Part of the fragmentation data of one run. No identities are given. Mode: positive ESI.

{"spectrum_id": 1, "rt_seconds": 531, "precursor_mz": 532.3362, "mz": [243.945, 276.937, 467.313, 399.281, 298.914, 529.370, 262.924, 419.228, 327.027, 376.908], "intensity": [100, 88, 82, 79, 75, 72, 68, 68, 66, 65]}

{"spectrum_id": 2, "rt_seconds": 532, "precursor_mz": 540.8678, "mz": [200.953, 226.956, 158.965, 129.987, 539.333, 123.118, 273.083, 539.007, 497.475, 214.106], "intensity": [100, 43, 38, 26, 22, 21, 19, 17, 17, 16]}

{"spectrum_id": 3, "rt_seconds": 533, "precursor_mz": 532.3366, "mz": [434.884, 454.146, 212.127, 144.073, 440.279, 158.958, 226.954, 465.747, 496.337, 231.162], "intensity": [100, 100, 84, 83, 83, 77, 77, 75, 74, 71]}

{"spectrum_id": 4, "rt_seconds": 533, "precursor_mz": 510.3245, "mz": [507.331, 378.334, 495.225, 475.782, 507.779, 507.474, 448.355, 508.708, 489.387, 158.958], "intensity": [100, 76, 72, 69, 66, 61, 59, 59, 56, 55]}

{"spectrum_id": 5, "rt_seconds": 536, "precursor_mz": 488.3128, "mz": [226.949, 216.929, 102.071, 217.938, 401.201, 439.355, 200.954, 270.982, 234.912, 247.231], "intensity": [100, 50, 47, 46, 46, 46, 44, 42, 41, 41]}

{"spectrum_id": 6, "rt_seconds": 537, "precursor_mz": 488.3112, "mz": [200.953, 466.455, 132.995, 217.942, 420.319, 216.919, 285.109, 445.316, 226.946, 419.348], "intensity": [100, 100, 95, 94, 94, 86, 86, 85, 83, 80]}

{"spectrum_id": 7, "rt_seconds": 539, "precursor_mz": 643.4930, "mz": [518.495, 500.486, 501.486, 519.499, 262.255, 200.958, 280.261, 245.227, 520.507, 625.516], "intensity": [100, 73, 56, 40, 39, 11, 11, 11, 11, 9]}

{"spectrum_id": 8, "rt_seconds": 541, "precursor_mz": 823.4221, "mz": [687.480, 688.477, 226.948, 755.486, 184.074, 689.502, 821.565, 763.520, 776.425, 506.866], "intensity": [100, 29, 21, 12, 11, 11, 11, 10, 9, 8]}

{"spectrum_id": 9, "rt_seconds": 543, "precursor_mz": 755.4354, "mz": [687.479, 688.479, 280.911, 689.494, 226.949, 200.950, 465.214, 298.909, 550.496, 753.468], "intensity": [100, 65, 23, 18, 15, 13, 12, 12, 12, 11]}

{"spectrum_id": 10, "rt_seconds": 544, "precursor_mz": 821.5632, "mz": [687.476, 688.480, 226.953, 687.573, 755.471, 158.959, 191.982, 200.954, 268.930, 207.102], "intensity": [100, 18, 15, 15, 14, 12, 12, 12, 11, 11]}

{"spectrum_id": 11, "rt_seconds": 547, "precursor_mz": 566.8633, "mz": [226.950, 158.962, 306.914, 485.029, 564.357, 173.076, 565.355, 298.913, 340.180, 238.109], "intensity": [100, 31, 15, 14, 14, 13, 13, 13, 13, 13]}

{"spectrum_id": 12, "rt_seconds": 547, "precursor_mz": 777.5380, "mz": [226.947, 158.968, 438.497, 438.864, 677.077, 263.243, 216.919, 719.891, 376.339, 514.894], "intensity": [100, 86, 58, 49, 41, 39, 37, 37, 36, 34]}

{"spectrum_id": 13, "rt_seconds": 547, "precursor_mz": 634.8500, "mz": [226.949, 158.961, 294.931, 305.187, 117.071, 438.496, 567.344, 572.323, 487.342, 566.832], "intensity": [100, 20, 15, 11, 11, 11, 11, 10, 10, 10]}

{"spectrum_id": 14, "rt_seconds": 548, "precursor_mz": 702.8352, "mz": [226.952, 362.927, 438.498, 158.963, 430.917, 191.101, 431.317, 500.477, 439.517, 440.095], "intensity": [100, 26, 23, 19, 18, 12, 12, 11, 11, 10]}

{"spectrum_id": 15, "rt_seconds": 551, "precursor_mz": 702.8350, "mz": [226.951, 362.930, 363.935, 263.008, 601.864, 200.957, 520.524, 333.152, 432.908, 518.470], "intensity": [100, 30, 23, 19, 18, 17, 16, 16, 14, 14]}

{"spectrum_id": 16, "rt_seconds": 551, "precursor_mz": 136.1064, "mz": [121.088, 120.082, 122.092, 134.095, 106.064, 118.064, 91.056, 132.105, 119.075, 92.053], "intensity": [100, 28, 18, 18, 12, 11, 11, 8, 8, 8]}

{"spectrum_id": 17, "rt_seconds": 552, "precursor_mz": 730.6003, "mz": [393.302, 226.959, 394.298, 184.073, 362.929, 257.931, 396.313, 412.860, 351.213, 487.103], "intensity": [100, 25, 25, 22, 21, 17, 17, 17, 15, 15]}

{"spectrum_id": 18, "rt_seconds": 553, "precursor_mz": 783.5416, "mz": [393.297, 413.267, 394.304, 414.268, 184.073, 226.951, 715.471, 446.902, 200.949, 362.920], "intensity": [100, 47, 21, 20, 11, 8, 6, 6, 6, 5]}

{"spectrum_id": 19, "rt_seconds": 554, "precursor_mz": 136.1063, "mz": [121.089, 120.081, 106.065, 122.091, 134.095, 54.069, 103.054, 107.087, 94.063, 116.059], "intensity": [100, 85, 40, 24, 20, 13, 13, 12, 11, 11]}

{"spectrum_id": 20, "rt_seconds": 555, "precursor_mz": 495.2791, "mz": [226.952, 158.962, 377.224, 263.880, 125.002, 462.254, 493.307, 90.981, 288.930, 318.095], "intensity": [100, 54, 48, 47, 44, 44, 43, 41, 40, 36]}

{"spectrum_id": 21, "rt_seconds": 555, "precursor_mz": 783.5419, "mz": [393.292, 413.263, 184.070, 414.272, 394.299, 766.576, 715.469, 723.496, 378.914, 393.239], "intensity": [100, 55, 47, 37, 31, 25, 21, 20, 20, 19]}

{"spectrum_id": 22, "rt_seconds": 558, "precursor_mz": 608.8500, "mz": [200.951, 336.925, 158.963, 226.952, 434.909, 265.965, 184.070, 378.919, 379.167, 237.113], "intensity": [100, 28, 22, 18, 14, 13, 13, 12, 12, 12]}

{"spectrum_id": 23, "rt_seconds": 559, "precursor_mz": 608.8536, "mz": [200.952, 336.920, 226.948, 266.995, 180.956, 269.937, 377.162, 238.918, 252.879, 265.962], "intensity": [100, 42, 41, 22, 16, 13, 13, 13, 13, 13]}

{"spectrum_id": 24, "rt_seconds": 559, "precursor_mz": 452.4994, "mz": [226.262, 357.064, 393.289, 414.269, 125.136, 200.948, 317.328, 97.031, 251.930, 163.113], "intensity": [100, 99, 93, 84, 81, 79, 79, 76, 74, 71]}

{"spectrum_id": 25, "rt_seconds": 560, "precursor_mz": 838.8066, "mz": [430.913, 226.952, 362.920, 566.876, 294.934, 498.901, 363.928, 563.148, 364.910, 668.847], "intensity": [100, 67, 64, 31, 26, 25, 20, 19, 19, 18]}

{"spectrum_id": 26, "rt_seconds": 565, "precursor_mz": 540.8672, "mz": [200.952, 252.874, 336.007, 158.962, 251.871, 174.953, 320.853, 226.950, 256.262, 538.614], "intensity": [100, 17, 16, 12, 12, 11, 11, 11, 10, 10]}

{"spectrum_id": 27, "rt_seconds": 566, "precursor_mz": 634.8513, "mz": [226.950, 158.964, 362.921, 249.155, 393.290, 195.109, 430.904, 190.912, 228.962, 293.191], "intensity": [100, 31, 11, 7, 7, 7, 7, 7, 7, 6]}

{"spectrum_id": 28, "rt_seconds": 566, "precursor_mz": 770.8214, "mz": [226.951, 362.926, 294.933, 430.915, 158.964, 184.072, 339.293, 474.407, 362.975, 710.504], "intensity": [100, 47, 42, 42, 26, 22, 21, 19, 19, 18]}

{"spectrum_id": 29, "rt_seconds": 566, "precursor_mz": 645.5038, "mz": [520.506, 502.498, 280.261, 521.514, 503.501, 264.268, 518.496, 262.253, 519.501, 522.515], "intensity": [100, 91, 65, 62, 58, 39, 35, 35, 29, 28]}

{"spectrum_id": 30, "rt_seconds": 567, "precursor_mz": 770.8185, "mz": [226.950, 430.912, 294.940, 362.928, 184.068, 768.603, 768.565, 433.338, 310.944, 227.969], "intensity": [100, 58, 41, 34, 24, 21, 16, 14, 14, 13]}

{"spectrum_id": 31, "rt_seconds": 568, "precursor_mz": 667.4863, "mz": [226.953, 148.013, 665.493, 560.505, 561.504, 542.495, 518.472, 398.883, 547.275, 566.895], "intensity": [100, 60, 34, 28, 25, 23, 16, 16, 16, 16]}

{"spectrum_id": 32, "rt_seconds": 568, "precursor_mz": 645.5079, "mz": [520.508, 502.495, 264.267, 518.494, 521.506, 503.498, 262.250, 500.478, 522.515, 280.260], "intensity": [100, 76, 41, 39, 37, 34, 29, 27, 25, 17]}

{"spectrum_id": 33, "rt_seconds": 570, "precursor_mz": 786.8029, "mz": [184.073, 379.919, 158.963, 393.296, 766.582, 226.953, 378.914, 447.909, 200.947, 294.938], "intensity": [100, 36, 34, 33, 29, 24, 23, 23, 22, 21]}

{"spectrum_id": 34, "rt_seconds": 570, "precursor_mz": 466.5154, "mz": [464.519, 175.956, 450.939, 270.314, 267.068, 129.987, 214.258, 265.966, 328.873, 226.943], "intensity": [100, 85, 76, 71, 70, 59, 59, 57, 51, 50]}

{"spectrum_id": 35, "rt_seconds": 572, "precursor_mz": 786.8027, "mz": [184.074, 362.923, 310.931, 379.911, 498.897, 226.950, 378.918, 447.942, 447.912, 242.930], "intensity": [100, 33, 29, 27, 23, 22, 22, 21, 20, 20]}

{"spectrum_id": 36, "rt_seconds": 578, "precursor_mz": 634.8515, "mz": [226.951, 362.924, 227.954, 158.965, 632.487, 294.933, 598.372, 481.360, 407.201, 280.906], "intensity": [100, 19, 15, 14, 11, 10, 9, 9, 9, 8]}

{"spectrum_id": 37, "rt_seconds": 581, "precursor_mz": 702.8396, "mz": [226.950, 362.932, 430.915, 294.937, 158.962, 364.937, 590.788, 566.887, 515.389, 678.826], "intensity": [100, 18, 16, 14, 10, 8, 8, 8, 8, 8]}

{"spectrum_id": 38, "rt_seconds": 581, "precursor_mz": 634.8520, "mz": [226.951, 158.963, 362.926, 227.956, 294.937, 228.961, 466.531, 286.073, 129.993, 295.942], "intensity": [100, 32, 12, 8, 8, 8, 7, 6, 6, 6]}

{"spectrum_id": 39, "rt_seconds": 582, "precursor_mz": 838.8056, "mz": [226.951, 430.908, 362.927, 158.965, 294.936, 498.911, 566.869, 566.904, 431.926, 768.590], "intensity": [100, 72, 51, 41, 37, 35, 24, 24, 23, 22]}

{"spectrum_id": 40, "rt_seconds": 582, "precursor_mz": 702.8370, "mz": [226.951, 362.924, 158.964, 430.907, 294.940, 200.949, 227.959, 372.167, 170.804, 674.907], "intensity": [100, 38, 23, 13, 13, 12, 8, 8, 7, 7]}

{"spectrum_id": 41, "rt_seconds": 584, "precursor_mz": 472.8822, "mz": [200.951, 226.946, 197.974, 268.933, 243.942, 270.031, 129.986, 265.962, 437.169, 406.317], "intensity": [100, 24, 16, 15, 14, 14, 11, 11, 11, 11]}

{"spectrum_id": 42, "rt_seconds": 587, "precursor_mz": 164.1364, "mz": [135.103, 134.096, 136.109, 149.117, 148.112, 150.122, 120.082, 105.054, 106.063, 104.056], "intensity": [100, 67, 35, 26, 25, 16, 14, 13, 12, 12]}

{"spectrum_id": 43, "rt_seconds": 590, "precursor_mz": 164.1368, "mz": [135.102, 134.096, 120.081, 148.111, 149.117, 119.077, 132.084, 136.110, 107.078, 150.119], "intensity": [100, 64, 23, 22, 20, 11, 10, 9, 9, 9]}

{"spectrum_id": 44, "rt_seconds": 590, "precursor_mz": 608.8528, "mz": [200.951, 265.958, 226.950, 158.963, 336.928, 521.262, 442.302, 231.973, 122.921, 237.965], "intensity": [100, 16, 15, 13, 13, 12, 11, 11, 10, 9]}

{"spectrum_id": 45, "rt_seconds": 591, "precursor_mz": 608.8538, "mz": [336.927, 200.950, 226.953, 404.908, 158.969, 472.914, 201.957, 270.968, 268.938, 540.898], "intensity": [100, 83, 65, 47, 30, 27, 26, 20, 20, 20]}

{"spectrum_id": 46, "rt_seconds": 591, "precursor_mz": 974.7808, "mz": [226.947, 362.928, 498.901, 430.909, 702.876, 566.881, 634.883, 518.415, 362.967, 568.904], "intensity": [100, 62, 44, 43, 43, 28, 24, 23, 20, 20]}

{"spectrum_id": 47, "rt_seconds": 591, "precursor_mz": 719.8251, "mz": [226.953, 310.922, 362.931, 184.081, 447.912, 174.951, 158.963, 446.898, 336.924, 378.912], "intensity": [100, 35, 26, 26, 26, 24, 23, 22, 20, 19]}

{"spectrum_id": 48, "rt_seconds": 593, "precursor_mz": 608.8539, "mz": [200.952, 336.928, 226.948, 404.918, 265.956, 243.946, 378.915, 430.938, 268.934, 402.336], "intensity": [100, 50, 45, 38, 27, 17, 15, 15, 13, 13]}

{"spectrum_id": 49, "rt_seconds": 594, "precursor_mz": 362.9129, "mz": [158.963, 226.950, 230.049, 159.967, 299.154, 361.270, 227.952, 348.170, 249.108, 255.891], "intensity": [100, 39, 25, 24, 21, 21, 18, 18, 15, 15]}

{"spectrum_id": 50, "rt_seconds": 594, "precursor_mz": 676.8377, "mz": [200.952, 336.928, 158.964, 197.974, 430.917, 226.950, 404.922, 333.962, 472.943, 430.818], "intensity": [100, 66, 21, 16, 15, 13, 12, 11, 10, 10]}

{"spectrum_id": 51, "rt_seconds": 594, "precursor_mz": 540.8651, "mz": [200.953, 280.208, 226.946, 158.967, 266.979, 497.347, 132.971, 201.953, 129.989, 265.962], "intensity": [100, 10, 10, 9, 9, 8, 8, 8, 8, 8]}

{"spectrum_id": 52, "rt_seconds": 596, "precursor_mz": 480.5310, "mz": [441.297, 158.969, 477.947, 201.954, 242.285, 253.142, 454.457, 283.071, 341.306, 159.969], "intensity": [100, 54, 50, 50, 47, 46, 38, 37, 37, 35]}

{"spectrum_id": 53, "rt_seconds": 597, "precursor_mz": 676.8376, "mz": [336.926, 404.913, 226.951, 200.953, 406.948, 472.904, 401.943, 540.889, 362.927, 674.465], "intensity": [100, 51, 43, 43, 34, 30, 26, 21, 19, 19]}

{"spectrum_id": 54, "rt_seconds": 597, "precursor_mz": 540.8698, "mz": [200.952, 510.348, 238.116, 158.956, 243.937, 151.082, 471.382, 336.938, 135.003, 501.405], "intensity": [100, 14, 13, 12, 12, 11, 11, 11, 10, 10]}

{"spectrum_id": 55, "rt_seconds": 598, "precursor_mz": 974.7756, "mz": [430.911, 566.889, 498.895, 362.922, 634.883, 702.868, 179.894, 226.950, 702.772, 200.949], "intensity": [100, 52, 42, 34, 30, 27, 21, 19, 19, 16]}

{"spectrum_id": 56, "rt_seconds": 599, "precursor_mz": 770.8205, "mz": [430.914, 226.948, 498.896, 566.884, 362.923, 432.919, 431.922, 424.892, 388.366, 567.887], "intensity": [100, 48, 46, 40, 39, 10, 10, 9, 9, 9]}

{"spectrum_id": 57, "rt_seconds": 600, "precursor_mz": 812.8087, "mz": [226.952, 472.902, 150.126, 540.890, 430.905, 401.940, 362.923, 608.880, 609.883, 404.955], "intensity": [100, 52, 49, 39, 38, 37, 34, 29, 25, 24]}

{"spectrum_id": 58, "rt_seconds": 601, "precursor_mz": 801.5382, "mz": [430.907, 226.949, 405.338, 799.493, 362.926, 566.889, 243.933, 448.902, 168.112, 258.914], "intensity": [100, 99, 80, 55, 54, 45, 40, 39, 36, 36]}

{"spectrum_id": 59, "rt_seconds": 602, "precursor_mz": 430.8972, "mz": [158.963, 226.950, 90.977, 263.039, 261.148, 311.315, 135.079, 184.888, 287.143, 129.986], "intensity": [100, 34, 17, 11, 10, 9, 9, 9, 9, 8]}

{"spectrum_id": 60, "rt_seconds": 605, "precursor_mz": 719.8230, "mz": [226.954, 243.942, 379.918, 200.948, 310.932, 530.870, 320.874, 205.123, 174.955, 462.881], "intensity": [100, 43, 36, 33, 26, 25, 23, 22, 21, 21]}

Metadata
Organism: Acropora yongei
Instrument: maXis
Method: C18 UPLC, positive ESI, maXis Q-TOF
Extract: 70% methanol
Material: coral tissue extract
Study: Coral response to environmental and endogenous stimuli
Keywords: coral, bleaching, growth, ontogeny
